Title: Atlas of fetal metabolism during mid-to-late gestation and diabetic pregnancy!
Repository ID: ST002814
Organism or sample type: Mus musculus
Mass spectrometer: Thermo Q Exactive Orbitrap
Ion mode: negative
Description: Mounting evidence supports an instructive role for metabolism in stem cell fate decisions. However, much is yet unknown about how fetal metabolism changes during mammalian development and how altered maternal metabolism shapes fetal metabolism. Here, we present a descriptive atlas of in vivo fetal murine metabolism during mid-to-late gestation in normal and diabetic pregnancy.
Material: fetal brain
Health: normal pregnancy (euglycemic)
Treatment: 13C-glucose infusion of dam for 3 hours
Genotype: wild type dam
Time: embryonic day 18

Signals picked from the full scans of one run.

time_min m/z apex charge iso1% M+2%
13.62 152.9248 1.9e4 - - -
13.62 178.9012 1.7e4 - - -
13.62 162.9585 1.6e4 - - -
13.62 262.9050 1.3e4 - - -
13.62 258.8896 1.3e4 - - -
13.62 174.9159 1.1e4 - - -
13.62 164.0331 1.1e4 - - -
13.67 182.9704 9.2e4 - - -
13.67 158.9419 5.7e4 - - -
13.73 208.9327 1.8e4 - - -
13.73 310.8998 1.1e4 - - -
13.73 180.9872 1.1e4 - - -
13.79 174.9449 3.3e4 - - -
13.79 136.9475 2.6e4 - - -
13.79 236.9194 1.1e4 - - -
13.85 471.9579 1.9e4 - - -
13.85 240.8686 1.4e4 - - -
13.85 380.8293 1.4e4 - - -
13.85 155.1057 1.1e4 - - -
13.85 298.8271 1.1e4 - - -
13.91 94.9911 2.1e5 - - -
13.91 260.8717 1.7e5 - - -
13.91 118.9402 9.1e4 - - -
13.91 282.8535 5.5e4 - - -
13.91 322.8457 2.1e4 - - -
13.91 138.9301 1.9e4 - - -
13.91 378.8404 1.9e4 - - -
13.91 280.8584 1.6e4 - - -
13.91 276.8454 1.5e4 - - -
13.91 240.8940 1.3e4 - - -
13.91 388.8172 1.1e4 - - -
13.91 278.8693 1.1e4 - - -
13.96 300.8512 2.7e4 - - -
13.96 358.8476 1.9e4 - - -
13.96 316.8287 1.1e4 - - -
14.03 260.1272 1.2e4 - - -
14.08 196.9265 2.0e4 - - -
14.14 184.9358 1.9e4 - - -
14.20 388.8887 1.1e4 - - -
14.20 408.8970 1.1e4 - - -
14.26 158.9232 1.7e5 - - -
14.26 340.8371 1.3e5 - - -
14.26 362.8193 4.6e4 - - -
14.26 182.9450 3.6e4 - - -
14.26 178.9132 3.5e4 - - -
14.26 358.8350 3.1e4 - - -
14.26 182.9808 2.5e4 - - -
14.26 380.8169 1.8e4 - - -
14.26 384.8011 1.6e4 - - -
14.26 438.8134 1.6e4 - - -
14.26 551.9237 1.3e4 - - -
14.26 320.8594 1.2e4 - - -
14.26 184.9420 1.1e4 - - -
14.32 184.9676 2.0e4 - - -
14.37 229.8873 1.1e4 - - -
14.37 186.9022 1.1e4 - - -
14.50 235.9515 4.5e4 - - -
14.50 320.8933 1.4e4 - - -
14.50 416.8307 1.1e4 - - -
14.55 297.1507 1.5e4 - - -
14.73 250.0347 7.5e4 - - -
14.73 184.9512 2.8e4 - - -
14.79 184.9298 3.1e4 - - -
14.79 180.9501 1.4e4 - - -
14.79 166.0756 1.1e4 - - -
14.85 140.9635 1.2e5 - - -
14.85 182.9332 8.5e4 - - -
14.85 398.8211 7.7e4 - - -
14.85 209.8909 3.2e4 - - -
14.85 198.9066 1.8e4 - - -
14.85 420.8030 1.4e4 - - -
14.85 438.8003 1.2e4 - - -
14.85 420.7905 1.1e4 - - -
14.90 182.9283 3.0e4 - - -
14.90 156.9375 1.4e4 - - -
14.96 194.9381 2.1e4 - - -
14.96 94.9814 1.6e4 - - -
15.02 182.9448 3.3e4 - - -
15.02 290.0148 1.7e4 - - -
15.02 234.9242 1.1e4 - - -
15.08 183.0285 4.1e4 - - -
15.08 215.0452 1.6e4 - - -
15.08 165.9412 1.4e4 - - -
15.08 185.0266 1.3e4 - - -
15.08 430.8694 1.1e4 - - -
15.14 184.9520 2.6e4 - - -
15.14 188.9525 1.6e4 - - -
15.14 330.9108 1.3e4 - - -
15.26 106.0391 1.8e4 - - -
15.31 172.9152 1.4e4 - - -
15.38 238.9465 1.5e4 - - -
15.38 76.9895 1.2e4 - - -
15.43 132.9822 2.2e4 - - -
15.49 182.9547 9.9e4 - - -
15.55 134.9589 4.0e4 - - -
15.61 184.9874 3.2e4 - - -
15.67 280.9032 2.2e4 - - -
15.73 206.0446 8.8e4 - - -
15.73 182.9799 3.1e4 - - -
15.73 407.8986 2.2e4 - - -
15.73 214.9317 1.4e4 - - -
15.78 176.9400 3.7e4 - - -
15.84 184.9421 1.2e4 - - -
15.90 268.0692 3.0e4 - - -
15.90 158.9739 2.4e4 - - -
15.90 316.8797 1.1e4 - - -
15.96 392.8603 2.8e4 - - -
15.96 224.9458 1.2e4 - - -
16.02 182.9983 1.5e4 - - -
16.02 288.0681 1.3e4 - - -
16.07 406.8992 1.0e5 - - -
16.07 162.9584 2.0e4 - - -
16.07 94.9685 1.4e4 - - -
16.14 123.9444 2.6e4 - - -
16.14 105.9339 2.2e4 - - -
16.19 388.8507 1.1e4 - - -
16.25 332.8937 4.0e4 - - -
16.25 184.9285 1.7e4 - - -
16.25 94.9814 1.4e4 - - -
16.25 152.9691 1.3e4 - - -
16.25 94.9817 1.1e4 - - -
16.31 182.9951 3.3e4 - - -
16.31 232.9350 1.4e4 - - -
16.31 256.9139 1.3e4 - - -
16.36 328.9224 1.9e5 1 16 -
16.36 252.9418 2.2e4 - - -
16.36 408.8973 1.2e4 - - -
16.42 184.9509 3.0e4 - - -
16.42 315.8830 1.7e4 - - -
16.42 118.0070 1.6e4 - - -
16.42 436.8232 1.2e4 - - -
16.42 370.8901 1.2e4 - - -
16.48 212.9484 2.0e4 - - -
16.48 182.9826 1.7e4 - - -
16.48 198.9473 1.5e4 - - -
16.48 94.9692 1.3e4 - - -
16.53 182.8956 3.4e4 - - -
16.53 182.9793 3.1e4 - - -
16.53 148.9598 2.4e4 - - -
16.53 183.0299 2.3e4 - - -
16.53 372.8733 2.0e4 - - -
16.53 330.9194 1.9e4 - - -
16.53 184.8921 1.1e4 - - -
16.53 171.1200 1.1e4 - - -
16.53 75.9928 1.1e4 - - -
16.53 328.8849 1.1e4 - - -
16.59 182.9867 7.7e4 - - -
16.59 169.0850 1.2e4 - - -
16.59 350.8917 1.1e4 - - -
16.65 172.9682 2.2e5 - - -
16.65 182.9337 9.0e4 - - -
16.65 152.9814 2.3e4 - - -
16.65 142.9611 2.1e4 - - -
16.65 272.9146 1.3e4 - - -
16.65 173.9679 1.2e4 - - -
16.70 183.0271 3.6e4 - - -
16.70 168.9590 2.4e4 - - -
16.70 156.9467 1.1e4 - - -
16.76 154.9576 5.7e4 - - -
16.76 184.9852 3.1e4 - - -
16.76 172.9745 1.8e4 - - -
16.81 184.9514 2.6e4 - - -
16.81 414.8418 2.6e4 - - -
16.81 232.9475 1.6e4 - - -
16.81 305.9920 1.4e4 - - -
16.81 270.8910 1.4e4 - - -
16.88 254.9171 1.5e5 - - -
16.88 251.9452 2.6e4 - - -
16.88 141.9643 1.7e4 - - -
16.88 292.9141 1.6e4 - - -
16.88 447.9925 1.2e4 - - -
16.88 256.8884 1.1e4 - - -
16.93 154.9701 2.6e4 - - -
16.93 276.9240 1.6e4 - - -
16.99 314.8836 8.5e4 - - -
16.99 312.9079 1.5e4 - - -
17.05 182.9258 2.5e4 - - -
17.05 158.9067 1.1e4 - - -
17.11 184.9877 3.0e4 - - -
17.11 114.9496 2.2e4 - - -
17.11 234.9305 1.7e4 - - -
17.11 299.8611 1.2e4 - - -
17.16 156.9410 1.3e5 - - -
17.16 131.0693 1.5e4 - - -
17.16 394.8563 1.2e4 - - -
17.16 160.9078 1.2e4 - - -
17.22 156.9062 3.0e4 - - -
17.22 370.8496 1.1e4 - - -
17.22 210.9241 1.1e4 - - -
17.28 194.9502 1.2e5 - - -
17.28 336.8655 3.2e4 - - -
17.28 184.9509 2.8e4 - - -
17.28 238.8895 1.4e4 - - -
17.33 255.9166 1.8e4 - - -
17.39 354.8759 6.4e4 - - -
17.39 254.9290 1.7e4 - - -
17.39 185.0258 1.6e4 - - -
17.39 176.9338 1.4e4 - - -
17.45 294.9093 4.4e4 - - -
17.45 184.9320 3.0e4 - - -
17.45 182.9956 2.5e4 - - -
17.45 258.9458 1.4e4 - - -
17.45 320.8883 1.3e4 - - -
17.51 342.8700 1.9e4 - - -
17.51 296.8800 1.5e4 - - -
17.56 460.8393 1.9e4 - - -
17.56 109.0387 1.4e4 - - -
17.56 187.0953 1.2e4 - - -
17.62 184.9849 3.2e4 - - -
17.62 272.0167 2.9e4 - - -
17.62 154.9451 2.5e4 - - -
17.62 276.8992 2.3e4 - - -
17.62 123.9444 1.9e4 - - -
17.62 192.9737 1.8e4 - - -
17.62 194.9623 1.4e4 - - -
17.68 180.9560 1.1e5 1 14 -
17.68 222.9130 1.0e5 - - -
17.68 376.8576 4.4e4 - - -
17.68 290.0271 4.3e4 - - -
17.68 346.8742 1.4e4 - - -
17.68 316.0424 1.3e4 - - -
17.68 294.9215 1.1e4 - - -
17.73 206.9354 1.8e4 - - -
17.73 200.9395 1.5e4 - - -
17.73 300.9019 1.4e4 - - -
17.73 323.8716 1.3e4 - - -
17.79 246.9279 1.1e5 1 14 17
17.79 182.9903 9.4e4 - - -
17.79 182.8961 3.0e4 - - -
17.79 288.8845 2.5e4 - - -
17.79 189.9566 1.7e4 - - -
17.79 442.8280 1.1e4 - - -
17.79 520.8050 1.1e4 - - -
17.85 204.9111 1.1e5 - - -
17.85 312.0088 6.4e4 - - -
17.85 234.9428 5.5e4 - - -
17.85 224.9136 5.3e4 - - -
17.85 182.9447 3.3e4 - - -
17.85 182.9778 3.2e4 - - -
17.85 306.8950 2.9e4 - - -
17.85 316.8908 2.8e4 - - -
17.85 426.8514 2.3e4 - - -
17.85 288.8931 2.0e4 - - -
17.85 382.8623 1.9e4 - - -
17.85 260.9217 1.8e4 - - -
17.85 247.9098 1.6e4 - - -
17.85 72.9679 1.6e4 - - -
17.85 298.9381 1.2e4 - - -
17.91 328.8763 6.3e4 - - -
17.91 312.8994 6.1e4 - - -
17.91 377.9800 4.6e4 - - -
17.91 300.9143 4.2e4 - - -
17.91 262.9059 4.0e4 - - -
17.91 264.9063 3.9e4 - - -
17.91 335.8801 2.8e4 - - -
17.91 106.0391 2.1e4 - - -
17.91 355.9981 1.3e4 - - -
17.91 227.9139 1.3e4 - - -
17.96 182.9553 9.4e4 - - -
17.96 310.8753 7.8e4 - - -
17.96 394.8472 4.5e4 - - -
17.96 434.8391 3.8e4 - - -
17.96 352.8913 3.8e4 - - -
17.96 370.8699 3.3e4 - - -
17.96 378.8703 3.1e4 - - -
17.96 388.8621 2.9e4 - - -
17.96 417.9722 2.6e4 - - -
17.96 146.9639 2.4e4 - - -
17.96 239.9273 2.4e4 - - -
17.96 482.8215 1.9e4 - - -
17.96 286.9202 1.9e4 - - -
17.96 483.9431 1.9e4 - - -
17.96 333.8777 1.1e4 - - -
18.02 266.9271 1.3e5 - - -
18.02 372.8904 9.1e4 - - -
18.02 303.9001 7.9e4 - - -
18.02 332.8985 6.5e4 - - -
18.02 250.9185 6.2e4 - - -
18.02 291.8929 6.2e4 - - -
18.02 306.9194 5.5e4 - - -
18.02 418.8630 4.0e4 - - -
18.02 184.9522 2.9e4 - - -
18.02 283.9042 2.8e4 - - -
18.02 436.8410 2.6e4 - - -
18.02 318.8854 2.6e4 - - -
18.02 258.9073 2.5e4 - - -
18.02 330.8782 2.5e4 - - -
18.02 304.8990 2.0e4 - - -
18.02 500.8095 2.0e4 - - -
18.02 524.8259 1.7e4 - - -
18.02 406.8656 1.6e4 - - -
18.02 589.9069 1.4e4 - - -
18.07 356.8821 8.2e4 - - -
18.07 336.8860 6.8e4 - - -
18.07 409.8639 6.7e4 - - -
18.07 438.8617 6.4e4 - - -
18.07 344.8741 5.3e4 - - -
18.07 333.8960 5.2e4 - - -
18.07 389.8675 5.1e4 - - -
18.07 364.8700 5.0e4 - - -
18.07 373.8825 4.9e4 - - -
18.07 311.8887 4.8e4 - - -
18.07 442.8488 4.4e4 - - -
18.07 450.8382 4.3e4 - - -
18.07 417.8522 3.7e4 - - -
18.07 556.8008 3.6e4 - - -
18.07 384.8728 3.5e4 - - -
18.07 101.9789 3.2e4 - - -
18.07 412.8828 2.1e4 - - -
18.07 313.8999 2.1e4 - - -
18.07 320.9004 1.9e4 - - -
18.07 210.0784 1.8e4 - - -
18.07 544.8249 1.7e4 - - -
18.07 374.8700 1.7e4 - - -
18.07 240.9478 1.4e4 - - -
18.07 436.8567 1.4e4 - - -
18.13 366.8818 6.8e4 - - -
18.13 538.8164 6.1e4 - - -
18.13 419.8632 6.0e4 - - -
18.13 515.8268 5.9e4 - - -
18.13 495.8308 5.7e4 - - -
18.13 462.8452 5.6e4 - - -
18.13 397.8560 5.1e4 - - -
18.13 452.8488 4.6e4 - - -
18.13 399.8671 4.2e4 - - -
18.13 478.8537 4.2e4 - - -
18.13 503.8195 4.1e4 - - -
18.13 568.8089 3.8e4 - - -
18.13 591.7974 3.6e4 - - -
18.13 523.8151 3.5e4 - - -
18.13 576.7971 3.3e4 - - -
18.13 184.9509 3.0e4 - - -
18.13 621.7901 2.9e4 - - -
18.13 470.8334 2.7e4 - - -
18.13 472.8457 2.4e4 - - -
18.13 432.8542 2.4e4 - - -
18.13 682.7604 2.3e4 - - -
18.13 376.8637 2.3e4 - - -
18.13 396.8580 2.1e4 - - -
18.13 346.8855 2.1e4 - - -
18.13 566.8004 1.9e4 - - -
18.13 555.8059 1.7e4 - - -
18.18 401.3665 7.9e4 - - -
18.18 601.7990 7.3e4 - - -
18.18 505.8302 5.7e4 - - -
18.18 100.9784 5.0e4 - - -
18.18 386.8777 4.9e4 - - -
18.18 548.8120 4.8e4 - - -
18.18 652.7846 4.7e4 - - -
18.18 558.8120 3.8e4 - - -
18.18 485.8344 3.7e4 - - -
18.18 184.9875 3.3e4 - - -
18.18 664.7755 2.9e4 - - -
18.18 439.8592 2.8e4 - - -
18.18 578.8091 2.2e4 - - -
18.18 735.7433 2.0e4 - - -
18.18 611.7938 1.8e4 - - -
18.24 546.8203 1.9e5 - - -
18.24 100.9715 1.2e5 - - -
18.24 100.9935 9.6e4 - - -
18.24 707.7629 6.5e4 - - -
18.24 760.7453 6.0e4 - - -
18.24 789.3978 5.4e4 - - -
18.24 813.7263 4.5e4 - - -
18.24 613.2933 4.3e4 - - -
18.24 122.9600 4.3e4 - - -
18.24 590.8100 3.3e4 - - -
18.24 644.7796 2.8e4 - - -
18.24 895.3622 2.6e4 - - -
18.24 655.2831 2.5e4 - - -
18.24 188.9268 2.1e4 - - -
18.24 873.7038 2.0e4 - - -
18.24 399.8804 2.0e4 - - -
18.30 685.7683 2.1e5 1 15 -
18.30 771.7366 1.7e5 1 21 -
18.30 738.7505 1.6e5 - - -
18.30 632.7866 1.5e5 - - -
18.30 484.8466 1.3e5 - - -
18.30 654.7816 1.2e5 - - -
18.30 791.7328 1.2e5 - - -
18.30 100.9946 1.1e5 - - -
18.30 908.6995 9.7e4 - - -
18.30 802.7337 9.4e4 - - -
18.30 453.8464 8.8e4 - - -
18.30 526.8234 8.5e4 - - -
18.30 877.7006 8.4e4 1 39 -
18.30 897.6976 8.3e4 - - -
18.30 348.3848 7.7e4 2 61 -
18.30 314.8973 7.7e4 - - -
18.30 754.0759 7.5e4 - - -
18.30 122.9814 6.6e4 - - -
18.30 696.7695 6.2e4 - - -
18.30 732.0873 6.1e4 - - -
18.30 767.4079 6.1e4 - - -
18.30 666.2754 5.4e4 2 70 -
18.30 866.7085 5.2e4 - - -
18.30 983.6646 4.8e4 - - -
18.30 749.7545 4.5e4 - - -
18.30 950.6800 4.4e4 - - -
18.30 838.0510 4.4e4 - - -
